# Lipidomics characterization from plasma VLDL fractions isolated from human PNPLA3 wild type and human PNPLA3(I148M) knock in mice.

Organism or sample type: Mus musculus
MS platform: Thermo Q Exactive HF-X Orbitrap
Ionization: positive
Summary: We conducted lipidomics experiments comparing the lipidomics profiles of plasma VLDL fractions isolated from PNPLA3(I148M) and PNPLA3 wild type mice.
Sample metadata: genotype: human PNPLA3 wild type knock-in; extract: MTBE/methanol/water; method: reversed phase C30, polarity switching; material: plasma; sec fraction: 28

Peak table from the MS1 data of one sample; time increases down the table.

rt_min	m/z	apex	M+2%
20.76	385.2925	1.7e5	-
20.78	867.6844	2.9e5	-
20.78	211.6842	1.8e5	-
20.79	369.3515	7.9e5	-
20.79	825.6956	3.6e5	-
20.81	268.1021	2.3e5	-
20.82	452.3948	5.8e5	-
20.82	891.7767	2.5e5	-
20.82	215.1754	2.0e5	-
20.82	837.5918	1.8e5	-
20.84	268.0143	6.6e5	-
20.84	966.8292	5.6e5	-
20.84	919.7162	5.1e5	-
20.84	224.6914	4.5e5	-
20.84	224.6983	3.6e5	-
20.84	224.9424	3.5e5	-
20.84	954.8141	3.2e5	-
20.84	785.6887	2.9e5	-
20.84	421.3518	2.5e5	-
20.84	265.2387	2.4e5	-
20.84	1071.9395	2.4e5	-
20.84	408.3319	2.4e5	-
20.84	224.9491	2.3e5	-
20.84	280.1760	2.3e5	-
20.84	243.1816	2.0e5	-
20.84	281.1720	1.9e5	-
20.84	261.2425	1.9e5	-
20.84	432.2806	1.8e5	-
20.84	239.1044	1.8e5	-
20.84	286.2377	1.7e5	-
20.85	911.7904	5.6e5	-
20.85	965.8281	3.9e5	-
20.85	214.1299	3.7e5	-
20.85	913.7981	2.9e5	-
20.85	219.0859	2.3e5	-
20.85	719.6505	2.3e5	-
20.85	239.0801	2.0e5	-
20.85	204.1596	1.9e5	-
20.85	267.1438	1.8e5	-
20.85	261.1962	1.7e5	-
20.85	311.1446	1.7e5	-
20.86	893.7002	9.7e5	34
20.86	940.8134	7.3e5	-
20.86	939.8113	6.4e5	-
20.86	884.7714	5.2e5	-
20.86	934.8579	4.7e5	-
20.86	575.5032	4.6e5	-
20.86	224.7844	3.4e5	-
20.86	425.3665	2.5e5	-
20.88	218.1877	8.8e5	-
20.88	218.1946	6.9e5	-
20.88	915.8147	6.4e5	-
20.88	218.4386	5.9e5	-
20.88	928.7978	5.7e5	-
20.88	1029.8821	5.4e5	-
20.88	299.1826	4.7e5	-
20.88	700.6069	4.5e5	-
20.88	218.4453	4.2e5	-
20.88	599.5037	3.5e5	-
20.88	993.7815	3.5e5	-
20.88	991.7687	3.3e5	-
20.88	921.7746	2.4e5	-
20.88	341.1934	2.1e5	-
20.88	339.1775	2.0e5	-
20.88	294.1553	2.0e5	-
20.88	338.2174	1.9e5	-
20.88	214.1801	1.9e5	-
20.88	591.5652	1.8e5	-
20.88	221.1758	1.7e5	-
20.89	246.1279	5.2e5	-
20.89	392.3135	3.3e5	-
20.89	758.5698	3.2e5	-
20.89	430.3645	2.2e5	-
20.89	351.3299	2.1e5	-
20.89	244.1405	1.7e5	-
20.89	212.1395	1.7e5	-
20.91	760.6663	4.3e5	-
20.91	215.0791	4.2e5	-
20.91	936.8017	3.1e5	-
20.91	272.1549	2.9e5	-
20.91	212.1495	2.7e5	-
20.91	295.1878	2.6e5	-
20.91	212.1588	2.3e5	-
20.91	282.1175	1.7e5	-
20.92	1019.8411	1.1e6	33
20.92	858.7558	3.4e5	-
20.92	725.6876	2.4e5	-
20.92	311.2559	2.3e5	-
20.92	313.9963	2.3e5	-
20.92	381.1496	2.0e5	-
20.92	702.5372	1.9e5	-
20.92	668.6179	1.7e5	-
20.94	210.0985	1.7e5	-
20.95	910.7870	6.8e5	-
20.95	705.5867	4.4e5	-
20.95	315.1775	3.0e5	-
20.95	255.0750	3.0e5	-
20.95	213.1710	2.0e5	-
20.95	321.2642	1.8e5	-
20.95	425.2874	1.7e5	-
20.95	1000.8320	1.7e5	-
20.95	542.4268	1.7e5	-
20.95	791.6899	1.7e5	-
20.95	230.9493	1.7e5	-
20.97	700.6318	8.1e5	-
20.97	815.7833	7.0e5	-
20.97	943.7194	5.2e5	-
20.97	808.7390	4.4e5	-
20.97	230.6914	3.9e5	-
20.97	908.8429	3.5e5	-
20.97	230.6986	2.7e5	-
20.97	230.9423	2.4e5	-
20.97	726.6113	2.1e5	-
20.97	340.3322	2.1e5	-
20.97	771.6690	1.9e5	-
20.97	313.1983	1.8e5	-
20.97	258.1562	1.8e5	-
20.97	406.2930	1.8e5	-
20.98	409.1982	2.5e5	-
20.98	390.2979	2.4e5	-
20.98	647.6272	1.9e5	-
21.00	967.8091	3.0e5	-
21.00	689.6932	1.7e5	-
21.00	262.0503	1.7e5	-
21.01	901.7266	7.6e5	-
21.01	714.6038	6.4e5	-
21.01	891.7422	2.5e5	-
21.01	335.2189	1.9e5	-
21.01	279.1815	1.9e5	-
21.03	851.6794	8.2e5	23
21.03	865.7267	5.1e5	-
21.03	213.1097	3.6e5	-
21.03	266.1728	2.5e5	-
21.03	645.6666	2.0e5	-
21.03	1001.8341	1.7e5	-
21.04	931.8082	2.6e5	-
21.04	990.8667	2.3e5	-
21.06	373.1831	2.0e5	-
21.06	686.4397	1.8e5	-
21.06	356.2853	1.8e5	-
21.07	376.3186	4.7e5	-
21.07	215.1254	4.6e5	-
21.07	766.7187	2.3e5	-
21.07	839.7117	2.3e5	-
21.07	913.8051	2.3e5	-
21.07	659.6043	2.1e5	-
21.07	265.1270	1.9e5	-
21.07	437.1934	1.9e5	-
21.07	457.2774	1.8e5	-
21.09	399.3084	5.0e5	-
21.09	722.5889	4.4e5	-
21.09	1077.9319	3.8e5	-
21.09	350.2664	3.8e5	-
21.09	207.1605	3.0e5	-
21.09	267.1567	1.8e5	-
21.09	496.3851	1.7e5	-
21.10	227.1002	3.6e5	-
21.10	955.7698	3.5e5	-
21.10	443.3344	2.9e5	-
21.10	945.7313	2.8e5	-
21.10	213.0867	2.3e5	-
21.10	265.2387	2.2e5	-
21.10	287.1466	2.0e5	-
21.10	231.1954	1.9e5	-
21.10	278.1601	1.7e5	-
21.12	317.1569	3.8e5	-
21.12	759.6738	3.1e5	-
21.12	325.1616	2.4e5	-
21.12	283.2129	2.3e5	-
21.13	374.3029	4.2e5	-
21.13	409.3121	3.2e5	-
21.13	224.6917	2.5e5	-
21.13	270.1424	2.0e5	-
21.13	341.1569	1.9e5	-
21.13	224.6982	1.8e5	-
21.13	263.1495	1.7e5	-
21.13	309.2034	1.7e5	-
21.14	748.5248	3.6e5	-
21.14	989.8640	3.4e5	-
21.14	285.1671	3.1e5	-
21.14	1022.8584	2.3e5	-
21.14	343.2243	2.0e5	-
21.16	714.6035	7.4e5	-
21.16	244.1656	3.7e5	-
21.16	965.8292	3.0e5	-
21.16	249.1707	2.2e5	-
21.16	204.1595	1.7e5	-
21.17	617.6344	3.3e5	-
21.17	1052.9182	3.1e5	-
21.17	968.8853	2.9e5	-
21.17	269.1605	2.6e5	-
21.17	288.2531	2.3e5	-
21.19	205.1448	5.6e5	-
21.19	713.6554	4.5e5	-
21.19	290.2337	4.4e5	-
21.19	309.2278	3.8e5	-
21.19	289.1621	3.2e5	-
21.19	257.1606	3.1e5	-
21.19	249.1555	2.4e5	-
21.19	432.2388	2.0e5	-
21.20	896.8423	1.0e6	-
21.20	897.8397	1.0e6	-
21.20	871.8446	1.0e6	-
21.20	827.7869	8.5e5	-
21.20	224.7851	5.7e5	-
21.20	569.5415	4.7e5	-
21.20	925.8617	4.4e5	-
21.20	362.1510	4.2e5	-
21.20	344.2278	3.6e5	-
21.20	260.1354	3.3e5	-
21.20	964.9110	3.1e5	-
21.20	686.6574	3.0e5	-
21.20	269.1971	2.7e5	-
21.20	469.3935	2.4e5	-
21.20	309.1305	2.4e5	-
21.22	751.5180	8.0e5	-
21.22	790.6865	6.6e5	-
21.22	936.8013	5.8e5	-
21.22	240.1706	2.9e5	-
21.22	244.1404	1.9e5	-
21.23	253.1272	5.4e5	-
21.23	483.4089	5.0e5	-
21.23	213.1598	4.3e5	-
21.23	393.3327	4.0e5	-
21.23	1051.9150	3.9e5	-
21.23	512.3013	3.4e5	-
21.23	345.1884	2.7e5	-
21.25	225.1954	8.5e5	-
21.25	953.8272	7.9e5	-
21.25	968.8429	6.2e5	-
21.25	225.2023	6.0e5	-
21.25	912.8014	5.0e5	-
21.25	225.4464	4.6e5	-
21.25	237.0959	4.2e5	-
21.25	225.4528	4.2e5	-
21.25	248.0454	4.0e5	-
21.25	956.8277	3.9e5	-
21.25	231.1452	3.7e5	-
21.25	255.2178	3.4e5	-
21.25	207.1493	2.5e5	-
21.25	364.3055	2.5e5	-
21.25	373.1832	2.2e5	-
21.26	209.1008	1.2e6	-
21.26	577.5176	6.7e5	-
21.26	498.4003	5.0e5	-
21.26	415.2114	3.6e5	-
21.26	752.5214	3.5e5	-
21.26	766.7174	3.4e5	-
21.26	315.1776	2.9e5	-
21.26	1078.9339	2.9e5	-
21.26	210.0985	2.7e5	-
21.26	294.1551	2.6e5	-
21.26	205.0748	2.6e5	-
21.26	669.6288	2.5e5	-
21.26	293.2699	2.3e5	-
21.26	283.1871	2.3e5	-
21.26	561.5721	2.3e5	-
21.26	212.1757	2.0e5	-
21.27	930.8143	1.1e6	-
21.27	218.9491	1.0e6	-
21.27	916.8329	8.3e5	-
21.27	875.6895	8.0e5	-
21.27	796.7403	7.4e5	-
21.27	578.5230	4.5e5	-
21.27	201.1596	3.3e5	-
21.27	213.0982	3.2e5	-
21.27	313.1617	3.0e5	-
21.27	351.2134	2.3e5	-
21.27	261.2424	2.1e5	-
21.29	575.5038	1.1e6	-
21.29	1031.8986	8.1e5	-
21.29	997.8554	5.3e5	-
21.29	231.0935	4.0e5	-
21.29	243.1816	3.2e5	-
21.29	390.2977	2.9e5	-
21.29	859.7618	2.3e5	-
21.29	787.6747	2.1e5	-
21.30	786.6830	4.4e5	-
21.30	995.7963	3.8e5	-
21.30	993.7848	3.4e5	-
21.30	212.1942	3.1e5	-
21.30	246.1204	2.5e5	-
21.32	229.1993	4.2e5	-
21.32	243.1091	4.0e5	-
21.32	212.1883	3.0e5	-
21.32	243.1566	2.3e5	-
21.32	341.1116	2.2e5	-
21.32	271.1764	2.1e5	-
21.32	226.1299	2.1e5	-
21.32	689.6928	1.9e5	-
21.33	869.7003	2.8e5	-
21.33	329.1935	2.0e5	-
21.35	647.6271	2.4e5	-
21.35	212.1493	2.2e5	-
21.35	372.2804	1.9e5	-
21.36	255.1062	9.0e5	-
21.36	938.8176	2.1e5	-
21.38	355.2817	8.2e5	-
21.38	814.7160	2.5e5	-
21.38	990.8653	1.8e5	-
21.38	222.1348	1.7e5	-
21.39	976.8339	7.4e5	-
21.39	211.1329	5.1e5	-
21.39	272.1547	2.4e5	-
21.39	287.1467	1.8e5	-
21.39	659.6040	1.7e5	-
21.39	744.6763	1.7e5	-
21.41	250.1777	8.6e5	-
21.41	712.6033	8.4e5	-
21.41	1007.8638	3.0e5	-
21.41	415.3033	2.8e5	-
21.41	443.3343	2.6e5	-
21.41	437.1934	2.0e5	-
21.41	249.1558	1.9e5	-
21.41	921.7314	1.9e5	-
21.41	425.2875	1.9e5	-
21.42	215.1254	4.2e5	-
21.42	723.6627	4.0e5	-
21.42	685.4363	3.9e5	-
21.42	886.7876	2.7e5	-
21.42	340.3323	1.9e5	-
21.42	209.1649	1.8e5	-
21.42	283.1874	1.7e5	-
21.44	408.3085	1.1e6	-
21.44	867.7419	4.3e5	-
21.44	275.1234	3.9e5	-
21.44	223.1173	3.0e5	-
21.44	266.1727	2.3e5	-
21.44	933.8246	2.0e5	-
21.44	381.3520	1.8e5	-
21.45	705.6390	5.2e5	-
21.45	517.2567	4.0e5	-
21.45	739.5726	3.4e5	-
21.45	344.1762	3.1e5	-
21.45	957.7867	2.2e5	-
21.45	705.5905	2.2e5	-
21.45	369.2978	2.0e5	-
21.45	295.2129	1.7e5	-
21.47	726.6173	5.1e5	-
21.47	413.2662	4.2e5	-
21.47	936.8755	3.7e5	-
21.47	350.2665	3.5e5	-
21.47	955.7736	3.2e5	-
21.47	998.8591	2.5e5	-
21.47	989.8640	2.5e5	-
21.47	799.6509	2.1e5	-
21.47	882.7913	2.0e5	-
21.47	841.7267	2.0e5	-
21.47	255.1450	1.7e5	-
21.47	268.1398	1.7e5	-
21.48	836.7711	1.1e6	-
21.48	931.7735	7.3e5	-
21.48	679.5756	5.1e5	-
21.48	760.6666	4.4e5	-
21.48	443.1830	3.5e5	-
21.48	283.2244	3.0e5	-
21.49	914.8183	6.8e5	-
21.49	310.2352	5.8e5	-
21.49	299.1097	3.2e5	-
21.49	986.8912	2.5e5	-
21.49	483.2719	1.8e5	-
21.51	215.0791	4.0e5	-
21.51	709.6136	3.9e5	-
21.51	551.2406	2.4e5	-
21.51	239.0801	2.2e5	-
21.51	320.2559	1.8e5	-
21.51	280.1759	1.7e5	-
21.53	810.7554	5.7e5	-
21.53	893.7577	3.5e5	-
21.53	213.1097	3.3e5	-
21.53	365.1360	2.7e5	-
21.53	929.7577	2.1e5	-
21.54	406.3292	3.8e5	-
21.54	392.3135	3.6e5	-
21.54	367.3357	3.6e5	-
21.54	959.8415	2.3e5	-
21.56	978.8474	2.8e5	-
21.56	311.2557	1.7e5	-
21.56	329.1568	1.7e5	-
21.57	942.8492	7.7e5	-
21.57	227.1002	3.2e5	-
21.58	693.5582	9.2e5	-
21.58	671.5765	2.5e5	-
21.58	759.6399	2.2e5	-
21.60	226.0991	2.5e5	-
21.60	533.5408	2.2e5	-
21.60	717.6151	2.1e5	-
21.60	323.1453	2.0e5	-
21.60	452.3580	2.0e5	-
21.62	858.7917	3.3e5	-
21.62	998.8594	3.0e5	-
21.62	875.7541	2.7e5	-
21.62	313.1167	2.5e5	-
21.62	743.6781	2.2e5	-
21.63	747.5237	5.5e5	-
21.63	225.6996	3.9e5	-
21.63	932.7772	3.6e5	-
21.63	225.7057	2.7e5	-
21.63	225.9504	2.4e5	-
21.63	406.2932	2.3e5	-
